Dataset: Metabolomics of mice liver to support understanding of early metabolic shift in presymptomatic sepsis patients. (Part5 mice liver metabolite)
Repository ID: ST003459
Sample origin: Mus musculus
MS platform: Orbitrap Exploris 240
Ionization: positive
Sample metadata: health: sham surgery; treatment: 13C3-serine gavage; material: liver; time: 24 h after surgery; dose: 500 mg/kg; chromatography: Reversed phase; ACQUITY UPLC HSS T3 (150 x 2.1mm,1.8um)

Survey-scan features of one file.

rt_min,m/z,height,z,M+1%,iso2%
7.42,804.938,1.5e6,-,-,-
7.42,828.471,1.2e6,-,-,-
7.43,796.603,2.0e6,-,-,-
7.43,796.372,1.4e6,-,-,-
7.46,798.110,1.7e6,-,-,-
7.46,826.574,1.3e6,-,-,-
7.47,202.078,2.7e6,-,-,-
7.47,798.319,1.7e6,-,-,-
7.47,826.719,1.3e6,-,-,-
7.47,746.715,1.2e6,-,-,-
7.49,771.037,3.0e6,-,-,-
7.49,771.236,2.5e6,-,-,-
7.49,771.438,2.4e6,-,-,-
7.49,770.837,2.2e6,-,-,-
7.49,642.531,1.7e6,-,-,-
7.50,642.698,2.0e6,-,-,-
7.50,798.384,1.3e6,-,-,-
7.55,187.126,9.0e6,1,8,-
7.57,214.090,5.1e6,-,-,-
7.59,364.197,7.2e6,1,16,-
7.59,369.152,3.7e6,-,-,-
7.59,287.149,2.1e6,-,-,-
7.59,214.180,1.7e6,-,-,-
7.61,203.128,1.7e6,-,-,-
7.62,181.122,3.8e6,-,-,-
7.65,246.243,5.7e6,-,-,-
7.66,87.044,2.3e6,-,-,-
7.68,332.161,2.4e6,-,-,-
7.70,132.958,2.1e6,-,-,-
7.71,259.238,1.7e6,-,-,-
7.72,226.180,1.3e7,1,14,-
7.72,244.191,4.7e6,-,-,-
7.72,266.173,2.8e6,-,-,-
7.72,251.128,2.2e6,-,-,-
7.73,233.117,2.2e6,-,-,-
7.76,228.196,7.2e7,1,14,1
7.76,250.178,2.2e7,1,14,-
7.76,282.204,2.1e7,1,14,-
7.76,193.159,6.1e6,1,13,-
7.76,211.169,5.9e6,1,13,-
7.76,175.148,3.4e6,-,-,-
7.76,135.080,2.6e6,-,-,-
7.76,229.180,2.5e6,1,14,-
7.76,266.152,2.2e6,1,18,-
7.76,243.195,1.4e6,-,-,-
7.76,298.178,1.3e6,-,-,-
7.77,163.112,1.4e7,1,13,-
7.77,107.049,1.3e6,-,-,-
7.82,87.080,2.3e7,-,-,-
7.82,223.064,1.3e7,-,-,-
7.82,263.056,2.4e6,-,-,-
7.82,224.062,1.8e6,-,-,-
7.82,225.061,1.3e6,-,-,-
7.83,448.218,1.7e6,-,-,-
7.87,158.154,4.9e6,-,-,-
7.89,327.008,1.7e7,1,11,95
7.89,72.081,5.6e6,-,-,-
7.89,251.000,5.5e6,1,6,68
7.89,331.002,5.1e6,1,11,13
7.89,174.992,1.5e6,-,-,-
7.89,534.255,1.3e6,-,-,-
7.90,87.080,2.7e7,-,-,-
7.91,393.286,4.4e6,1,21,-
7.91,376.259,1.5e6,-,-,-
7.94,87.080,2.8e7,-,-,-
7.94,73.065,8.3e6,-,-,-
7.96,225.149,1.4e6,-,-,-
7.97,239.162,5.8e6,1,13,-
7.97,83.086,5.5e6,-,-,-
7.97,199.169,4.8e6,1,11,-
7.97,81.070,1.4e6,-,-,-
7.97,139.148,1.3e6,-,-,-
8.01,225.196,1.3e6,-,-,-
8.02,338.342,9.3e6,1,25,3
8.02,360.324,2.8e6,-,-,-
8.03,274.274,3.1e7,1,17,2
8.06,87.080,2.8e7,-,-,-
8.07,415.212,1.6e7,1,27,4
8.07,432.238,8.6e6,1,28,4
8.08,381.298,1.7e6,1,25,-
8.08,249.206,1.6e6,1,15,-
8.13,287.269,9.5e6,1,18,-
8.14,288.290,3.9e6,1,17,-
8.14,231.159,3.0e6,1,13,-
8.14,171.102,1.9e6,-,-,-
8.14,227.164,1.9e6,1,15,-
8.14,209.154,1.6e6,1,14,-
8.16,191.143,3.0e6,1,12,-
8.16,256.227,2.7e6,1,18,-
8.17,172.170,1.9e6,-,-,-
8.22,279.102,1.4e7,1,19,2
8.22,251.070,3.2e6,1,18,-
8.22,347.125,1.3e6,1,20,-
8.24,101.096,6.0e6,-,-,-
8.26,325.143,5.6e6,1,21,-
8.26,579.362,1.8e6,2,63,-
8.27,535.335,2.0e6,2,58,-
8.27,557.348,1.9e6,2,55,-
8.28,87.080,2.5e7,-,-,-
8.28,223.064,3.9e6,-,-,-
